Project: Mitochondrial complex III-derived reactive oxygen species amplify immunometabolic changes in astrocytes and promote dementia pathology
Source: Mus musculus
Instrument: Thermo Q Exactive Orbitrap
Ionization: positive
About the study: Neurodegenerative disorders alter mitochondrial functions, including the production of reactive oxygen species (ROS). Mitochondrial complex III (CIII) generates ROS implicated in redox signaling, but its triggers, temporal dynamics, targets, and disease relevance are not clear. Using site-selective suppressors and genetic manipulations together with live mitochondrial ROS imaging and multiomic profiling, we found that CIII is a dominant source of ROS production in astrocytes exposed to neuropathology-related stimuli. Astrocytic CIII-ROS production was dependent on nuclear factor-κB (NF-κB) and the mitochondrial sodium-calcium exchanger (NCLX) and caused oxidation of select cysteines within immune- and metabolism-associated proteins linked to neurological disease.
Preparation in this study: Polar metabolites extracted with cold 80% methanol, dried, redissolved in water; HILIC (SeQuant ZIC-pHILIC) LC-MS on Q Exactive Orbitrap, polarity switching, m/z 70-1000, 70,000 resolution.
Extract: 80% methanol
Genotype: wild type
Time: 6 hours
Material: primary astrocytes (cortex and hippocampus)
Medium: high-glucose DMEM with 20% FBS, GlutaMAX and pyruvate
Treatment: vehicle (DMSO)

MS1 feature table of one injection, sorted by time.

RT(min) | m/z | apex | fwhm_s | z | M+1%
8.93 | 182.092 | 7.0e4 | 22 | - | -
8.93 | 114.558 | 6.6e4 | 23 | - | -
8.93 | 465.092 | 6.1e4 | 18 | - | -
8.93 | 509.108 | 5.8e4 | 13 | 1 | 39
8.93 | 125.027 | 5.7e4 | 39 | - | -
8.93 | 329.077 | 4.8e4 | 24 | - | -
8.93 | 487.092 | 4.3e4 | 11 | - | -
8.93 | 94.545 | 4.1e4 | 11 | - | -
8.95 | 264.071 | 2.6e5 | 18 | - | -
8.95 | 182.074 | 1.7e5 | 13 | - | -
8.95 | 125.025 | 1.4e5 | 112 | - | -
8.95 | 302.120 | 1.3e5 | 15 | - | -
8.95 | 528.103 | 1.3e5 | 16 | - | -
8.95 | 507.129 | 8.4e4 | 16 | 1 | 18
8.95 | 426.150 | 7.7e4 | 10 | - | -
8.95 | 485.634 | 7.0e4 | 5 | - | -
8.95 | 486.137 | 7.0e4 | 10 | 2 | 89
8.95 | 324.092 | 6.9e4 | 19 | - | -
8.95 | 306.084 | 4.4e4 | 21 | - | -
8.97 | 307.062 | 4.6e5 | 29 | - | -
8.97 | 647.177 | 1.8e5 | 15 | 1 | 50
8.97 | 226.044 | 1.6e5 | 21 | - | -
8.97 | 564.176 | 1.3e5 | 11 | - | -
8.97 | 444.134 | 1.3e5 | 15 | - | -
8.97 | 186.042 | 1.2e5 | 64 | - | -
8.97 | 183.078 | 1.0e5 | 19 | - | -
8.97 | 768.229 | 9.6e4 | 11 | 1 | 76
8.97 | 82.997 | 9.4e4 | 22 | - | -
8.97 | 484.114 | 7.8e4 | 18 | 1 | 26
8.97 | 287.040 | 6.7e4 | 28 | - | -
8.97 | 729.165 | 6.1e4 | 10 | - | -
8.97 | 241.049 | 5.4e4 | 21 | - | -
8.97 | 530.082 | 5.0e4 | 18 | 1 | 32
8.97 | 407.078 | 5.0e4 | 7 | - | -
8.97 | 107.049 | 4.6e4 | 9 | - | -
8.97 | 469.090 | 4.4e4 | 24 | - | -
8.99 | 147.044 | 4.1e5 | 11 | 1 | 9
8.99 | 261.144 | 3.9e5 | 18 | 1 | 11
8.99 | 119.049 | 3.8e5 | 16 | - | -
8.99 | 304.087 | 3.0e5 | 24 | - | -
8.99 | 286.053 | 2.0e5 | 24 | - | -
8.99 | 526.124 | 1.6e5 | 16 | 1 | 33
8.99 | 587.169 | 1.5e5 | 15 | 1 | 56
8.99 | 445.145 | 1.5e5 | 15 | - | -
8.99 | 649.154 | 1.5e5 | 12 | 1 | 44
8.99 | 144.102 | 1.4e5 | 23 | - | -
8.99 | 123.040 | 9.2e4 | 114 | - | -
8.99 | 386.077 | 8.0e4 | 26 | - | -
8.99 | 394.592 | 7.6e4 | 15 | - | -
8.99 | 260.073 | 6.1e4 | 21 | - | -
8.99 | 383.102 | 6.0e4 | 21 | - | -
8.99 | 588.662 | 5.2e4 | 6 | 2 | 44
8.99 | 407.106 | 5.2e4 | 11 | - | -
8.99 | 244.066 | 5.0e4 | 34 | - | -
8.99 | 327.007 | 4.5e4 | 27 | - | -
8.99 | 266.068 | 4.5e4 | 11 | - | -
9.01 | 217.154 | 2.9e5 | 15 | - | -
9.01 | 206.102 | 1.2e5 | 10 | - | -
9.01 | 548.107 | 9.6e4 | 23 | 1 | 50
9.01 | 396.097 | 8.4e4 | 13 | - | -
9.01 | 367.149 | 7.7e4 | 10 | - | -
9.01 | 286.044 | 6.9e4 | 29 | - | -
9.01 | 121.065 | 6.0e4 | 16 | - | -
9.01 | 608.114 | 5.4e4 | 19 | - | -
9.01 | 391.100 | 5.3e4 | 10 | - | -
9.01 | 144.032 | 4.1e4 | 89 | - | -
9.01 | 293.576 | 4.0e4 | 6 | - | -
9.01 | 277.088 | 3.8e4 | 12 | - | -
9.01 | 158.081 | 3.7e4 | 24 | - | -
9.03 | 105.104 | 4.9e5 | 7 | - | -
9.03 | 228.097 | 3.4e5 | 10 | 1 | 10
9.03 | 173.092 | 1.9e5 | 10 | - | -
9.03 | 388.057 | 1.3e5 | 26 | - | -
9.03 | 165.058 | 1.3e5 | 9 | - | -
9.03 | 450.057 | 6.3e4 | 13 | - | -
9.03 | 308.046 | 5.9e4 | 15 | - | -
9.03 | 326.056 | 5.2e4 | 10 | - | -
9.03 | 549.062 | 4.3e4 | 22 | - | -
9.03 | 385.043 | 4.0e4 | 18 | - | -
9.05 | 144.047 | 2.4e5 | 31 | - | -
9.05 | 529.101 | 5.2e4 | 16 | - | -
9.05 | 123.079 | 4.7e4 | 22 | - | -
9.05 | 218.027 | 4.5e4 | 12 | - | -
9.05 | 486.093 | 4.5e4 | 19 | - | -
9.05 | 325.132 | 4.3e4 | 15 | - | -
9.05 | 278.035 | 4.3e4 | 13 | - | -
9.05 | 219.026 | 4.2e4 | 9 | - | -
9.05 | 488.098 | 4.0e4 | 13 | - | -
9.07 | 266.120 | 1.1e5 | 22 | - | -
9.07 | 368.056 | 8.4e4 | 12 | - | -
9.07 | 244.094 | 6.9e4 | 11 | - | -
9.07 | 156.102 | 6.9e4 | 16 | - | -
9.07 | 123.074 | 4.4e4 | 12 | - | -
9.07 | 165.001 | 4.1e4 | 12 | - | -
9.07 | 307.026 | 3.8e4 | 18 | - | -
9.09 | 122.081 | 7.2e4 | 16 | - | -
9.09 | 187.036 | 5.3e4 | 7 | - | -
9.09 | 390.054 | 4.0e4 | 23 | - | -
9.09 | 301.016 | 3.8e4 | 9 | - | -
9.11 | 367.045 | 5.8e4 | 15 | - | -
9.11 | 392.033 | 4.0e4 | 20 | - | -
9.13 | 267.127 | 1.2e5 | 17 | - | -
9.13 | 348.038 | 1.1e5 | 16 | - | -
9.13 | 177.087 | 9.4e4 | 14 | - | -
9.13 | 357.212 | 8.1e4 | 21 | - | -
9.13 | 224.041 | 8.0e4 | 18 | - | -
9.13 | 350.017 | 6.1e4 | 14 | - | -
9.13 | 312.999 | 5.7e4 | 15 | - | -
9.13 | 487.062 | 5.2e4 | 14 | 1 | 44
9.13 | 161.092 | 5.2e4 | 18 | - | -
9.13 | 118.081 | 5.1e4 | 10 | - | -
9.13 | 389.015 | 4.0e4 | 10 | - | -
9.15 | 244.129 | 6.9e4 | 10 | - | -
9.15 | 393.296 | 4.1e4 | 14 | - | -
9.15 | 152.037 | 4.1e4 | 10 | - | -
9.17 | 361.083 | 1.0e5 | 12 | - | -
9.17 | 202.068 | 5.0e4 | 10 | - | -
9.17 | 330.973 | 3.7e4 | 9 | - | -
9.19 | 165.059 | 1.0e5 | 15 | - | -
9.19 | 199.041 | 6.7e4 | 12 | - | -
9.19 | 128.953 | 6.4e4 | 11 | - | -
9.19 | 432.008 | 4.5e4 | 10 | - | -
9.19 | 206.088 | 4.3e4 | 6 | - | -
9.21 | 157.060 | 1.3e5 | 12 | - | -
9.21 | 165.057 | 1.0e5 | 22 | - | -
9.21 | 304.049 | 6.6e4 | 10 | - | -
9.21 | 263.023 | 5.6e4 | 6 | - | -
9.21 | 203.015 | 3.8e4 | 7 | - | -
9.23 | 287.058 | 2.3e5 | 10 | 1 | 14
9.23 | 282.068 | 2.2e5 | 11 | 1 | 14
9.23 | 227.087 | 6.2e4 | 12 | - | -
9.23 | 118.082 | 4.7e4 | 5 | - | -
9.23 | 87.044 | 4.5e4 | 18 | - | -
9.23 | 143.081 | 4.2e4 | 16 | - | -
9.25 | 363.099 | 1.6e5 | 10 | 1 | 29
9.25 | 250.050 | 1.4e5 | 7 | - | -
9.25 | 464.096 | 7.3e4 | 5 | - | -
9.25 | 118.089 | 6.0e4 | 14 | - | -
9.25 | 153.050 | 3.9e4 | 13 | - | -
9.27 | 176.139 | 4.0e5 | 29 | - | -
9.27 | 197.089 | 2.1e5 | 7 | - | -
9.27 | 210.100 | 1.9e5 | 47 | - | -
9.27 | 224.112 | 1.6e5 | 19 | - | -
9.27 | 132.065 | 1.5e5 | 17 | - | -
9.27 | 420.145 | 1.5e5 | 7 | - | -
9.27 | 420.108 | 6.9e4 | 6 | - | -
9.27 | 112.075 | 6.5e4 | 11 | - | -
9.27 | 137.071 | 6.4e4 | 157 | - | -
9.27 | 145.097 | 6.2e4 | 41 | - | -
9.27 | 161.117 | 4.2e4 | 18 | - | -
9.27 | 202.191 | 3.9e4 | 21 | - | -
9.27 | 171.089 | 3.7e4 | 17 | - | -
9.29 | 148.096 | 5.0e5 | 35 | 1 | 10
9.29 | 398.126 | 2.5e5 | 13 | - | -
9.29 | 424.158 | 9.6e4 | 7 | - | -
9.29 | 389.630 | 8.4e4 | 5 | 2 | 71
9.29 | 423.120 | 7.9e4 | 18 | - | -
9.29 | 331.121 | 7.9e4 | 5 | - | -
9.29 | 504.152 | 7.3e4 | 7 | - | -
9.29 | 89.059 | 6.1e4 | 23 | - | -
9.29 | 119.083 | 5.9e4 | 13 | - | -
9.29 | 382.093 | 5.5e4 | 6 | - | -
9.29 | 100.112 | 5.2e4 | 24 | - | -
9.29 | 84.057 | 4.7e4 | 18 | - | -
9.29 | 136.112 | 4.7e4 | 33 | - | -
9.29 | 125.090 | 4.6e4 | 27 | - | -
9.29 | 338.059 | 4.3e4 | 5 | - | -
9.29 | 218.155 | 4.2e4 | 11 | - | -
9.29 | 122.060 | 4.1e4 | 21 | - | -
9.29 | 121.068 | 4.1e4 | 12 | - | -
9.31 | 718.257 | 2.5e5 | 11 | 2 | 47
9.31 | 213.098 | 1.8e5 | 18 | - | -
9.31 | 392.213 | 1.5e5 | 8 | - | -
9.31 | 450.659 | 1.3e5 | 12 | 2 | 61
9.31 | 173.092 | 1.2e5 | 12 | - | -
9.31 | 723.236 | 9.1e4 | 13 | 1 | 67
9.31 | 203.102 | 9.1e4 | 11 | - | -
9.31 | 858.791 | 8.6e4 | 5 | 2 | 69
9.31 | 619.710 | 8.5e4 | 9 | - | -
9.31 | 296.090 | 7.1e4 | 17 | - | -
9.33 | 348.635 | 4.1e5 | 13 | - | -
9.33 | 349.136 | 3.1e5 | 11 | 2 | 55
9.33 | 598.713 | 2.4e5 | 11 | 2 | 59
9.33 | 332.144 | 2.2e5 | 14 | - | -
9.33 | 826.804 | 1.6e5 | 5 | 2 | 84
9.33 | 539.178 | 1.3e5 | 14 | - | -
9.33 | 481.168 | 1.2e5 | 14 | - | -
9.33 | 935.852 | 1.1e5 | 5 | - | -
9.33 | 248.123 | 9.7e4 | 12 | - | -
9.33 | 584.717 | 8.3e4 | 7 | - | -
9.33 | 495.143 | 7.9e4 | 11 | - | -
9.33 | 487.158 | 7.1e4 | 9 | - | -
9.33 | 596.209 | 7.1e4 | 12 | - | -
9.33 | 148.073 | 5.9e4 | 7 | - | -
9.35 | 480.172 | 3.9e5 | 12 | 2 | 29
9.35 | 457.689 | 3.0e5 | 9 | 1 | 32
9.35 | 685.279 | 2.6e5 | 8 | 2 | 91
9.35 | 936.353 | 2.1e5 | 8 | 1 | 45
9.35 | 241.129 | 2.0e5 | 11 | - | -
9.35 | 815.807 | 2.0e5 | 7 | 2 | 102
9.35 | 423.163 | 1.9e5 | 17 | - | -
9.35 | 172.108 | 1.7e5 | 12 | - | -
9.35 | 84.044 | 1.7e5 | 8 | - | -
9.35 | 639.267 | 1.5e5 | 11 | 1 | 50
9.35 | 479.183 | 1.5e5 | 12 | - | -
9.35 | 155.081 | 1.4e5 | 14 | - | -
9.35 | 913.369 | 1.2e5 | 7 | 1 | 79
9.35 | 446.223 | 1.2e5 | 8 | - | -
9.35 | 957.344 | 1.1e5 | 9 | 1 | 78
9.35 | 257.065 | 1.0e5 | 9 | - | -
9.35 | 139.086 | 8.2e4 | 6 | - | -
9.35 | 715.249 | 7.9e4 | 5 | 2 | 49
9.35 | 120.044 | 7.7e4 | 8 | - | -
9.35 | 138.055 | 7.6e4 | 12 | - | -
9.35 | 108.803 | 7.3e4 | 6 | - | -
9.35 | 110.060 | 7.2e4 | 8 | - | -
9.35 | 411.190 | 7.1e4 | 8 | - | -
9.35 | 223.068 | 6.6e4 | 12 | - | -
9.35 | 120.090 | 6.4e4 | 17 | - | -
9.35 | 750.246 | 6.2e4 | 8 | - | -
9.35 | 169.079 | 3.8e4 | 7 | - | -
9.37 | 565.741 | 4.6e5 | 8 | 2 | 65
9.37 | 281.109 | 3.0e5 | 16 | 1 | 12
9.37 | 707.260 | 2.7e5 | 11 | 2 | 134
9.37 | 473.175 | 2.4e5 | 8 | 1 | 13
9.37 | 183.076 | 2.4e5 | 11 | - | -
9.37 | 935.351 | 2.1e5 | 8 | - | -
9.37 | 166.097 | 1.3e5 | 45 | - | -
9.37 | 242.112 | 1.0e5 | 11 | - | -
9.37 | 156.065 | 1.0e5 | 12 | - | -
9.37 | 601.254 | 7.9e4 | 7 | - | -
9.37 | 606.700 | 6.5e4 | 7 | - | -
9.37 | 347.191 | 5.7e4 | 7 | - | -
9.37 | 203.223 | 5.2e4 | 16 | - | -
9.37 | 237.119 | 4.3e4 | 18 | - | -
9.39 | 247.166 | 3.7e5 | 81 | - | -
9.39 | 194.084 | 1.5e5 | 14 | 1 | 21
9.39 | 719.258 | 1.3e5 | 11 | - | -
9.39 | 199.180 | 9.2e4 | 13 | - | -
9.39 | 169.058 | 7.4e4 | 11 | - | -
9.39 | 946.346 | 6.9e4 | 6 | 1 | 57
9.39 | 230.139 | 6.9e4 | 25 | - | -
9.39 | 89.071 | 6.1e4 | 24 | - | -
9.39 | 202.094 | 6.0e4 | 11 | - | -
9.39 | 169.133 | 5.0e4 | 45 | - | -
9.39 | 182.077 | 4.3e4 | 19 | - | -
9.41 | 204.122 | 2.5e5 | 5 | - | -
9.41 | 127.050 | 2.3e5 | 12 | - | -
9.41 | 341.130 | 1.6e5 | 14 | - | -
9.41 | 101.071 | 1.3e5 | 39 | - | -
9.41 | 277.169 | 1.3e5 | 11 | - | -
9.41 | 214.091 | 1.1e5 | 19 | - | -
9.41 | 878.342 | 9.6e4 | 9 | - | -
9.41 | 159.076 | 8.3e4 | 24 | - | -
9.41 | 595.707 | 8.0e4 | 8 | - | -
9.41 | 570.701 | 7.5e4 | 12 | - | -
9.41 | 399.127 | 6.4e4 | 6 | - | -
9.41 | 213.141 | 6.1e4 | 23 | - | -
9.41 | 284.135 | 4.8e4 | 13 | - | -
9.41 | 202.122 | 4.7e4 | 33 | - | -
9.41 | 536.164 | 4.6e4 | 25 | - | -
9.43 | 301.105 | 3.4e5 | 16 | - | -
9.43 | 302.100 | 2.7e5 | 18 | - | -
9.43 | 194.117 | 2.6e5 | 80 | 1 | 16
9.43 | 451.182 | 2.0e5 | 16 | - | -
9.43 | 239.138 | 8.4e4 | 39 | - | -
9.43 | 133.105 | 6.7e4 | 10 | - | -
9.43 | 118.090 | 6.1e4 | 17 | - | -
9.43 | 501.164 | 5.9e4 | 12 | - | -
9.43 | 259.070 | 5.8e4 | 10 | - | -
9.43 | 630.201 | 5.6e4 | 9 | - | -
9.43 | 327.007 | 5.2e4 | 9 | - | -
9.43 | 117.102 | 4.5e4 | 34 | - | -
9.43 | 977.338 | 4.3e4 | 9 | - | -
9.43 | 215.157 | 4.2e4 | 21 | - | -
9.43 | 202.085 | 4.1e4 | 7 | - | -
9.45 | 262.077 | 4.0e5 | 20 | 1 | 8
9.45 | 444.143 | 1.4e5 | 18 | 1 | 27
9.45 | 309.041 | 8.4e4 | 13 | - | -
9.45 | 444.129 | 7.5e4 | 17 | - | -
9.45 | 225.098 | 6.7e4 | 21 | - | -
9.45 | 270.148 | 6.0e4 | 19 | - | -
9.45 | 462.152 | 5.9e4 | 5 | - | -
9.45 | 117.066 | 5.3e4 | 34 | - | -
9.45 | 278.050 | 4.7e4 | 7 | - | -
9.45 | 561.173 | 4.6e4 | 8 | - | -
9.45 | 207.124 | 4.5e4 | 16 | - | -
9.45 | 189.087 | 4.4e4 | 11 | - | -
9.45 | 661.235 | 4.3e4 | 10 | - | -
9.45 | 224.127 | 4.2e4 | 17 | - | -
9.45 | 424.122 | 3.9e4 | 6 | - | -
9.45 | 111.079 | 3.8e4 | 19 | - | -
9.47 | 223.041 | 1.7e5 | 16 | - | -
9.47 | 464.097 | 7.5e4 | 7 | - | -
9.47 | 404.088 | 7.3e4 | 11 | - | -
9.47 | 165.058 | 7.3e4 | 17 | - | -
9.47 | 338.059 | 6.0e4 | 10 | - | -
9.47 | 232.165 | 5.8e4 | 23 | - | -
9.47 | 113.071 | 5.2e4 | 60 | - | -
9.47 | 457.110 | 4.8e4 | 10 | - | -
9.47 | 166.047 | 4.6e4 | 7 | - | -
9.47 | 140.107 | 4.5e4 | 44 | - | -
9.47 | 425.099 | 4.2e4 | 8 | - | -
9.47 | 230.113 | 4.1e4 | 10 | - | -
9.47 | 267.030 | 3.9e4 | 11 | - | -
9.47 | 360.124 | 3.8e4 | 11 | - | -
9.49 | 165.113 | 7.7e4 | 27 | - | -
9.49 | 150.112 | 5.8e4 | 12 | - | -
9.49 | 348.038 | 4.7e4 | 16 | - | -
9.49 | 225.038 | 4.5e4 | 11 | - | -
9.49 | 153.050 | 4.0e4 | 16 | - | -
9.51 | 287.058 | 1.6e5 | 12 | - | -
9.51 | 276.143 | 1.1e5 | 11 | - | -
9.51 | 177.087 | 7.1e4 | 11 | - | -
9.51 | 311.020 | 4.5e4 | 15 | - | -
9.53 | 267.073 | 5.7e4 | 15 | - | -
9.53 | 141.066 | 4.8e4 | 18 | - | -
9.53 | 224.041 | 4.1e4 | 12 | - | -
9.53 | 442.114 | 3.7e4 | 9 | - | -
9.55 | 420.145 | 3.7e5 | 11 | 1 | 26
9.55 | 247.003 | 1.9e5 | 14 | 1 | 14
9.55 | 502.135 | 1.2e5 | 7 | 1 | 35
9.55 | 329.005 | 7.4e4 | 18 | - | -
9.55 | 128.953 | 6.1e4 | 11 | - | -
9.55 | 237.196 | 6.0e4 | 39 | - | -
9.55 | 306.028 | 5.8e4 | 15 | - | -
9.55 | 207.028 | 4.7e4 | 12 | - | -
9.55 | 345.137 | 4.5e4 | 11 | - | -
9.55 | 330.114 | 4.0e4 | 6 | - | -
9.55 | 786.162 | 3.8e4 | 14 | - | -
9.58 | 247.140 | 3.7e5 | 15 | 1 | 11
9.58 | 225.021 | 1.6e5 | 13 | - | -
9.58 | 146.081 | 9.1e4 | 18 | - | -
9.58 | 367.033 | 5.7e4 | 10 | 1 | 37
9.58 | 174.087 | 4.9e4 | 13 | - | -
9.58 | 260.171 | 4.8e4 | 16 | - | -
9.60 | 116.107 | 9.7e4 | 19 | - | -
9.60 | 90.091 | 6.6e4 | 34 | - | -
9.60 | 165.001 | 5.8e4 | 9 | - | -
9.60 | 165.044 | 5.3e4 | 15 | - | -
9.60 | 183.043 | 4.8e4 | 10 | - | -
9.60 | 301.016 | 3.8e4 | 7 | - | -
9.60 | 337.160 | 3.8e4 | 9 | - | -
9.62 | 233.063 | 1.8e5 | 12 | - | -
9.62 | 311.592 | 1.1e5 | 9 | 2 | 47
9.62 | 427.054 | 8.0e4 | 11 | 1 | 40
9.62 | 328.035 | 5.9e4 | 10 | - | -
9.62 | 243.094 | 4.1e4 | 10 | - | -
9.62 | 188.091 | 3.9e4 | 18 | - | -
9.62 | 134.117 | 3.8e4 | 18 | - | -
9.64 | 103.086 | 2.8e5 | 44 | - | -
9.64 | 344.133 | 2.3e5 | 15 | - | -
9.64 | 190.107 | 2.1e5 | 31 | - | -
9.64 | 388.057 | 1.4e5 | 12 | 1 | 36
9.64 | 188.035 | 1.3e5 | 11 | - | -
9.64 | 202.068 | 1.3e5 | 11 | - | -
9.64 | 390.036 | 1.1e5 | 11 | 1 | 35
9.64 | 386.078 | 8.3e4 | 10 | - | -
9.64 | 547.180 | 6.9e4 | 11 | - | -
9.64 | 393.297 | 6.6e4 | 13 | - | -
9.64 | 450.057 | 5.9e4 | 12 | - | -
9.64 | 166.107 | 5.6e4 | 38 | - | -
9.64 | 309.059 | 4.6e4 | 14 | - | -
9.64 | 465.094 | 4.2e4 | 9 | - | -
9.66 | 180.086 | 5.0e5 | 36 | 1 | 8
9.66 | 383.102 | 3.3e5 | 11 | 1 | 25
9.66 | 406.131 | 2.5e5 | 29 | 1 | 16
9.66 | 323.081 | 2.5e5 | 12 | - | -
9.66 | 162.076 | 2.0e5 | 16 | - | -
9.66 | 307.025 | 1.9e5 | 9 | - | -
9.66 | 244.066 | 1.8e5 | 12 | - | -
9.66 | 443.124 | 1.5e5 | 11 | - | -
9.66 | 266.035 | 1.3e5 | 12 | - | -
9.66 | 326.056 | 1.2e5 | 10 | - | -
9.66 | 198.089 | 9.7e4 | 10 | - | -
9.66 | 394.087 | 9.7e4 | 6 | - | -
9.66 | 405.072 | 9.5e4 | 10 | - | -
9.66 | 407.075 | 9.5e4 | 6 | - | -
9.66 | 304.556 | 8.4e4 | 7 | - | -
9.66 | 383.115 | 8.1e4 | 8 | - | -
9.66 | 305.055 | 7.7e4 | 7 | - | -
9.66 | 219.026 | 7.1e4 | 9 | - | -
9.66 | 467.073 | 7.0e4 | 9 | - | -
9.66 | 261.120 | 6.4e4 | 9 | - | -
9.66 | 209.052 | 6.1e4 | 17 | - | -
9.66 | 118.082 | 5.9e4 | 16 | - | -
9.66 | 231.145 | 5.8e4 | 10 | - | -
9.66 | 407.051 | 5.5e4 | 7 | - | -
9.66 | 137.082 | 5.0e4 | 44 | - | -
9.66 | 308.063 | 4.7e4 | 12 | - | -
9.66 | 101.060 | 4.5e4 | 11 | - | -
9.66 | 282.040 | 4.3e4 | 5 | - | -
9.66 | 205.037 | 4.2e4 | 6 | - | -
9.66 | 529.073 | 3.7e4 | 6 | - | -
9.68 | 293.071 | 4.3e5 | 10 | 2 | 48
9.68 | 203.040 | 3.5e5 | 11 | - | -
9.68 | 276.191 | 3.3e5 | 10 | 1 | 19
9.68 | 335.094 | 1.9e5 | 10 | - | -
9.68 | 390.104 | 1.7e5 | 7 | - | -
9.68 | 282.086 | 1.5e5 | 7 | 2 | 32
